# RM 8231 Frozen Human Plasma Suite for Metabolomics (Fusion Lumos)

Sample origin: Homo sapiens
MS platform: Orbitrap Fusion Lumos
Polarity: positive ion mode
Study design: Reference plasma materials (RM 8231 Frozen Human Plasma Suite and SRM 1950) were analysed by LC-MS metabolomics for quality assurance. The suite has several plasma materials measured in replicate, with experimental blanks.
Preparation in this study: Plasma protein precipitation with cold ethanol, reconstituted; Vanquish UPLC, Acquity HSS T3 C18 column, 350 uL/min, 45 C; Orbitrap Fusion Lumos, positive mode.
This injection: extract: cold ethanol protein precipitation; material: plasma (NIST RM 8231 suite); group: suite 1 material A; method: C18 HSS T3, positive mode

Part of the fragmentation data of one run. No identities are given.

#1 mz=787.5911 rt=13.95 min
-----
* 184.0724   100
* 185.0757   27
* 86.0956   22
* 186.0770   18
* 124.9989   9
* 146.9808   7
* 87.0990   4
* 60.0803   4
* 71.0723   2
* 187.0803   2
-----

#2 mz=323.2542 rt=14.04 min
-----
* 56.9642   100
* 92.9850   13
* 83.1023   4
* 198.1380   4
-----

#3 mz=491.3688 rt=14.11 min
-----
* 491.3687   100
* 95.0848   12
* 81.0688   9
* 69.0694   7
* 109.1007   6
* 92.1172   6
* 335.3278   5
* 67.0537   5
-----

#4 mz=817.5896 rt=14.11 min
-----
* 184.0724   100
* 86.0957   22
* 185.0757   14
* 124.9989   8
* 146.9805   5
* 81.0692   5
* 104.1064   4
* 60.0802   3
* 71.0724   3
* 186.0769   3
* 87.0989   2
* 57.0695   2
* 410.1346   2
* 97.1001   2
-----

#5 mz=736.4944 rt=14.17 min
-----
* 184.0725   100
* 185.0759   28
* 186.0770   12
* 86.0957   12
* 124.9990   6
* 60.0803   3
* 87.0991   3
-----

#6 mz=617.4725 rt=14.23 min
-----
* 184.0724   100
* 339.2491   96
* 337.2335   10
* 86.0958   9
* 124.9990   4
* 338.2377   4
* 60.0804   3
* 357.2462   2
-----

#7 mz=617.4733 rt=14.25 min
-----
* 184.0724   100
* 339.2490   82
* 337.2334   11
* 86.0958   10
* 338.2369   6
* 124.9989   4
* 60.0803   2
* 357.2451   2
-----

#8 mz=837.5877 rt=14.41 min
-----
* 184.0721   100
* 86.0956   20
* 185.0755   12
* 124.9988   8
* 186.0771   7
* 146.9807   6
* 179.7915   4
* 136.9550   3
* 337.0614   3
* 97.9277   3
* 197.8590   3
* 50.8976   3
-----

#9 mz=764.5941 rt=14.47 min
-----
* 184.0724   100
* 186.0769   48
* 185.0757   46
* 86.0956   20
* 187.0802   10
* 124.9990   9
* 87.0990   5
* 60.0802   4
* 127.0029   3
* 71.0725   2
-----

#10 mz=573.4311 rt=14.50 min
-----
* 573.4316   100
* 178.2929   14
* 178.2748   11
* 63.7256   7
* 219.3018   6
* 90.0176   6
* 310.4297   5
* 98.6052   5
* 114.2668   5
* 64.6839   5
-----

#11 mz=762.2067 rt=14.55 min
-----
* 184.0724   100
* 185.0757   16
* 86.0956   13
* 124.9989   7
* 60.0802   3
* 186.0772   3
-----

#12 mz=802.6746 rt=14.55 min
-----
* 184.0724   100
* 86.0956   18
* 185.0757   15
* 186.0774   12
* 124.9986   7
* 60.0803   3
* 146.9805   2
* 104.1062   2
-----

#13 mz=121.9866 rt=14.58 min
-----
* 57.9343   100
* 107.9706   15
* 59.9400   5
* 94.0644   4
* 107.0721   3
* 79.0535   3
-----

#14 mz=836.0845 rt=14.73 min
-----
* 184.0725   100
* 185.0759   14
* 86.0957   13
* 124.9990   8
* 60.0803   3
-----

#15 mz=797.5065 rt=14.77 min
-----
* 184.0725   100
* 185.0758   32
* 146.9809   30
* 186.0770   25
* 86.0957   17
* 673.5167   13
* 124.9990   8
* 87.0993   5
* 797.5125   4
* 71.0849   4
* 57.0694   3
* 60.0803   3
* 81.0693   3
* 187.0800   3
* 91.0536   3
* 95.0847   2
* 79.0534   2
-----

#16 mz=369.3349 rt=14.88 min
-----
* 57.0693   100
* 71.0848   63
* 95.0845   57
* 147.1156   45
* 109.1001   40
* 81.0690   40
* 85.1003   40
* 161.1311   33
* 135.1156   28
* 83.0846   28
* 69.0691   26
* 57.0329   26
* 97.1002   21
* 67.0535   20
* 149.1312   16
* 123.1157   15
* 133.0999   14
* 107.0844   13
-----

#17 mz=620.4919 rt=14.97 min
-----
* 620.4921   100
* 339.2490   90
* 340.2525   86
* 184.0722   10
* 411.2957   6
* 156.8729   6
* 133.8550   5
* 411.7933   5
* 80.9264   4
-----

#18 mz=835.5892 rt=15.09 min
-----
* 184.0723   100
* 146.9808   47
* 86.0957   46
* 652.5227   15
* 185.0760   11
* 124.9993   10
* 87.0992   9
* 148.9858   8
* 147.9842   6
* 651.5129   5
* 95.0845   5
* 510.4638   5
* 60.0802   4
* 87.8973   4
* 198.9423   4
* 71.0721   4
* 178.9414   4
* 271.1418   4
-----

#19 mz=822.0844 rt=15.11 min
-----
* 184.0725   100
* 86.0957   32
* 124.9989   15
* 185.0758   14
* 526.3283   7
* 71.0723   4
* 506.3592   3
* 60.0803   3
* 181.0251   3
* 163.0147   3
* 104.1062   3
* 87.0991   2
* 98.9834   2
-----

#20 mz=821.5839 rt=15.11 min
-----
* 184.0724   100
* 86.0957   25
* 185.0758   12
* 124.9990   10
* 526.3297   7
* 506.3614   5
* 163.0146   3
* 60.0803   3
* 104.1064   3
* 71.0723   3
* 181.0258   2
-----

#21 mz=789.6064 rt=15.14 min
-----
* 184.0725   100
* 185.0758   29
* 186.0770   17
* 86.0957   13
* 124.9990   5
* 60.0803   5
* 162.9543   4
* 87.0988   3
* 98.9839   2
* 187.0804   2
-----

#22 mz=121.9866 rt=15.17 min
-----
* 57.9343   100
* 107.9706   17
* 59.9400   5
* 79.0535   4
* 94.0642   3
* 107.0720   3
-----

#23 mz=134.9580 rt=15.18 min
-----
* 56.9643   100
* 70.9797   97
* 88.9900   42
* 107.0002   24
* 58.9421   14
* 57.9343   6
* 79.0535   5
* 75.9447   5
* 95.0483   5
* 91.0534   4
* 84.9590   4
* 104.9472   4
* 121.0156   4
* 76.9525   4
* 93.0691   3
* 125.0106   3
* 74.9747   3
* 106.9629   2
-----

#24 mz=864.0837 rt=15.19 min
-----
* 184.0722   100
* 86.0956   21
* 146.9810   10
* 185.0769   6
* 61.0482   5
* 259.2884   5
* 169.9532   5
* 62.0406   5
* 349.3821   5
-----

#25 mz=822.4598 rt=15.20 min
-----
* 184.0724   100
* 86.0956   43
* 185.0761   14
* 124.9989   14
* 526.3293   11
* 196.0725   10
* 506.3589   7
* 163.0147   6
* 71.0723   6
* 181.0249   5
* 104.1064   5
* 527.3319   5
* 87.0991   4
* 186.0768   4
* 60.0803   3
* 56.0492   3
* 657.2187   2
* 85.0996   2
-----

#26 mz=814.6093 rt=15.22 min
-----
* 184.0724   100
* 185.0758   17
* 86.0956   15
* 124.9989   10
* 186.0769   9
* 60.0803   4
-----

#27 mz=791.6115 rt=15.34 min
-----
* 184.0721   100
* 186.0765   57
* 185.0752   42
* 86.0956   18
* 187.0795   13
* 124.9990   11
* 87.0991   8
* 748.9069   5
* 448.3113   4
* 516.8219   4
-----

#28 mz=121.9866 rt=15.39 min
-----
* 57.9343   100
* 107.9706   17
* 94.0642   4
* 59.9399   4
* 79.0535   4
* 107.0720   4
* 75.9446   2
-----

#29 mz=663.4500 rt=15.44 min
-----
* 495.2629   100
* 439.2008   71
* 383.1390   45
* 551.3254   40
* 327.0770   22
* 57.0696   20
* 607.3868   16
* 86.0959   7
* 663.4494   5
* 55.0281   3
* 307.1071   2
* 104.1068   2
* 161.0282   2
-----

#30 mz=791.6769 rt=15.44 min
-----
* 184.0724   100
* 185.0756   24
* 186.0768   22
* 86.0956   16
* 124.9989   8
* 187.0799   6
* 60.0803   4
* 262.2518   3
* 87.0991   3
* 104.1061   3
-----

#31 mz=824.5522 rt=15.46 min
-----
* 184.0723   100
* 86.0956   33
* 162.9548   32
* 124.9987   7
* 765.4807   4
* 56.0489   4
* 185.0754   3
* 146.9809   3
* 104.1060   3
* 71.0724   3
* 87.9005   3
* 81.8790   3
* 403.3862   3
* 95.0849   2
* 186.2074   2
* 426.7029   2
* 333.3578   2
* 529.8301   2
-----

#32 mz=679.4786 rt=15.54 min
-----
* 339.2188   100
* 321.2083   54
* 313.2030   29
* 377.2339   18
* 331.2135   15
* 395.2437   8
* 633.4709   7
* 295.1929   6
* 357.2303   6
* 353.2324   6
* 339.1727   6
* 59.8940   3
* 661.0709   3
* 130.8351   2
-----

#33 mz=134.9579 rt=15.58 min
-----
* 56.9643   100
* 70.9797   90
* 88.9900   42
* 107.0001   19
* 58.9421   12
* 57.9343   5
* 95.0483   4
* 79.0535   4
* 84.9588   4
* 74.9746   4
* 76.9524   3
* 75.9446   3
* 104.9472   3
* 121.0156   3
* 125.0105   3
* 93.0690   3
* 91.0532   3
* 106.9628   2
-----

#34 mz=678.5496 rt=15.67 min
-----
* 184.0724   100
* 185.0757   45
* 186.0768   40
* 86.0956   14
* 124.9989   7
* 187.0803   5
* 87.0990   4
* 60.0802   3
-----

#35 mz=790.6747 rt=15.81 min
-----
* 184.0724   100
* 185.0755   20
* 186.0768   16
* 86.0956   16
* 124.9989   8
* 60.0803   4
* 87.0993   2
* 187.0794   2
-----

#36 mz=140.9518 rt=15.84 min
-----
* 113.0180   100
* 127.0336   29
* 99.0024   24
* 111.0223   10
* 80.9920   6
* 115.0533   6
* 60.9860   5
* 95.0076   5
* 97.0067   5
* 78.9963   4
* 125.0379   4
* 93.0121   2
-----

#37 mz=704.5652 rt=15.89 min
-----
* 184.0725   100
* 185.0757   41
* 186.0769   35
* 86.0957   15
* 124.9990   7
* 87.0990   5
* 187.0802   5
* 60.0802   4
* 127.0031   2
* 104.1062   2
-----

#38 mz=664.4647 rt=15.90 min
-----
* 540.4723   100
* 146.9805   68
* 664.4631   19
* 500.4791   6
* 280.2617   4
* 67.0534   3
* 262.2511   3
* 95.0846   3
* 69.0692   3
* 81.0690   3
* 60.0507   2
* 518.4883   2
-----

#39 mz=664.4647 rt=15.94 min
-----
* 541.4763   100
* 146.9806   60
* 540.4728   7
* 147.9840   6
* 501.4828   5
* 55.0538   3
* 81.0690   3
* 67.0538   3
* 541.3368   2
* 57.0695   2
-----

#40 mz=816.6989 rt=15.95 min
-----
* 184.0724   100
* 185.0757   14
* 86.0957   12
* 124.9989   7
* 186.0770   3
* 60.0803   3
-----

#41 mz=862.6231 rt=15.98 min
-----
* 184.0724   100
* 264.2672   100
* 86.0958   16
* 252.2675   12
* 282.2778   11
* 124.9991   9
* 520.5057   6
* 60.0805   4
* 71.0726   2
* 82.0645   2
* 95.0848   2
-----

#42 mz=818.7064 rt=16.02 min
-----
* 184.0724   100
* 86.0957   18
* 185.0757   17
* 186.0769   10
* 124.9990   8
* 146.9808   4
* 60.0803   3
* 71.0723   3
* 87.0991   2
-----

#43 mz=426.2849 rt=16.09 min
-----
* 345.2083   100
* 86.0955   46
* 346.2116   25
* 363.2187   15
* 163.0140   14
* 124.9987   12
* 56.9642   7
* 184.0721   6
* 341.2343   6
* 71.0721   5
* 57.0692   5
* 71.0847   4
* 198.9666   4
* 180.9560   4
* 264.2674   4
* 181.0247   3
* 364.2203   3
* 81.0690   3
-----

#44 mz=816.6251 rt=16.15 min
-----
* 184.0725   100
* 86.0957   14
* 185.0758   13
* 124.9990   8
* 60.0803   3
-----

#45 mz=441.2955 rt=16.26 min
-----
* 441.2962   100
* 345.2090   24
* 315.1564   13
* 86.0959   10
* 184.0726   7
* 407.3525   6
* 124.9983   6
* 154.9801   6
* 136.9701   5
-----

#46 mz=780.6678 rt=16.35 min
-----
* 184.0723   100
* 86.0958   15
* 264.2670   11
* 124.9990   7
* 60.0805   3
* 146.9809   3
-----

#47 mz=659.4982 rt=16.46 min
-----
* 339.2191   100
* 321.2091   53
* 184.0724   10
* 353.2358   9
* 377.2353   8
* 357.2310   6
* 395.2456   5
* 161.8250   4
* 394.4391   4
* 333.7841   3
* 188.1778   3
* 118.9778   3
-----

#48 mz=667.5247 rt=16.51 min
-----
* 667.5237   100
* 184.0724   12
* 146.9809   5
* 320.3170   4
* 594.9899   4
* 95.0843   4
* 260.0971   4
* 266.0482   3
-----

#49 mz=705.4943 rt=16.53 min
-----
* 184.0724   100
* 339.2191   78
* 321.2091   42
* 185.0758   24
* 186.0766   11
* 86.0959   9
* 343.1920   8
* 357.2289   7
* 124.9992   6
* 377.2355   6
* 353.2321   4
* 60.0806   3
* 87.0992   2
* 262.9346   2
-----

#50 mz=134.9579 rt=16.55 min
-----
* 56.9643   100
* 70.9798   93
* 88.9900   41
* 107.0002   19
* 58.9421   12
* 57.9343   5
* 75.9447   4
* 79.0536   4
* 84.9590   4
* 104.9473   4
* 76.9525   4
* 95.0484   3
* 74.9747   3
* 121.0157   3
* 91.0535   3
* 125.0107   2
* 93.0692   2
* 106.9629   2
-----

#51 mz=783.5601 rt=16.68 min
-----
* 184.0724   100
* 185.0757   33
* 186.0769   25
* 86.0956   17
* 124.9989   9
* 87.0990   5
* 60.0803   4
* 187.0804   3
-----

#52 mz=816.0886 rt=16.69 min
-----
* 184.0725   100
* 185.0758   21
* 86.0957   20
* 124.9990   10
* 186.0770   9
* 60.0803   4
* 87.0990   3
* 104.1062   3
* 71.0723   2
-----

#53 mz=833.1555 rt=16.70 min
-----
* 184.0724   100
* 86.0956   26
* 185.0758   24
* 186.0769   11
* 124.9990   10
* 104.1062   5
* 87.0991   4
* 71.0723   4
* 60.0801   3
* 262.2498   2
* 67.0537   2
-----

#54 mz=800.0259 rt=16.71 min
-----
* 184.0725   100
* 86.0957   36
* 124.9990   13
* 478.3294   6
* 524.3134   6
* 341.1782   5
* 71.0723   5
* 104.1062   5
* 163.0147   4
* 60.0803   3
* 181.0251   2
* 57.0694   2
* 95.0848   2
* 81.0691   2
* 91.0534   2
-----

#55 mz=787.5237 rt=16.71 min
-----
* 184.0724   100
* 86.0958   26
* 185.0756   20
* 124.9991   10
* 186.0765   5
* 104.1064   4
* 60.0804   4
* 87.0994   3
* 341.1772   3
* 163.0147   3
* 71.0725   3
* 524.3102   3
* 478.3273   3
* 98.9838   2
* 67.0540   2
-----

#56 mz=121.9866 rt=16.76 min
-----
* 57.9343   100
* 107.9707   15
* 94.0642   5
* 59.9399   5
* 79.0535   4
* 107.0721   3
* 95.0484   3
* 67.0538   3
* 121.9868   2
* 58.9422   2
* 53.0383   2
-----

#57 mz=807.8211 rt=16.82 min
-----
* 184.0725   100
* 185.0758   14
* 86.0957   12
* 124.9990   7
* 60.0803   3
-----

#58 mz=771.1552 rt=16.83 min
-----
* 184.0724   100
* 185.0759   21
* 86.0956   16
* 186.0770   8
* 124.9989   7
* 60.0803   3
* 87.0992   3
* 198.0880   2
* 146.9812   2
-----

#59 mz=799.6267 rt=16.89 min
-----
* 184.0725   100
* 185.0759   33
* 186.0770   20
* 86.0957   20
* 124.9991   10
* 87.0991   6
* 60.0803   4
* 71.0724   3
* 187.0802   3
* 104.1062   2
-----

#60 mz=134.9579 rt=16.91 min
-----
* 56.9643   100
* 70.9798   90
* 88.9900   43
* 107.0002   22
* 58.9421   13
* 79.0536   5
* 57.9343   5
* 95.0483   4
* 75.9447   4
* 84.9590   4
* 104.9473   4
* 121.0156   3
* 76.9526   3
* 93.0690   3
* 74.9747   3
* 91.0534   2
* 106.9629   2
* 125.0105   2
-----
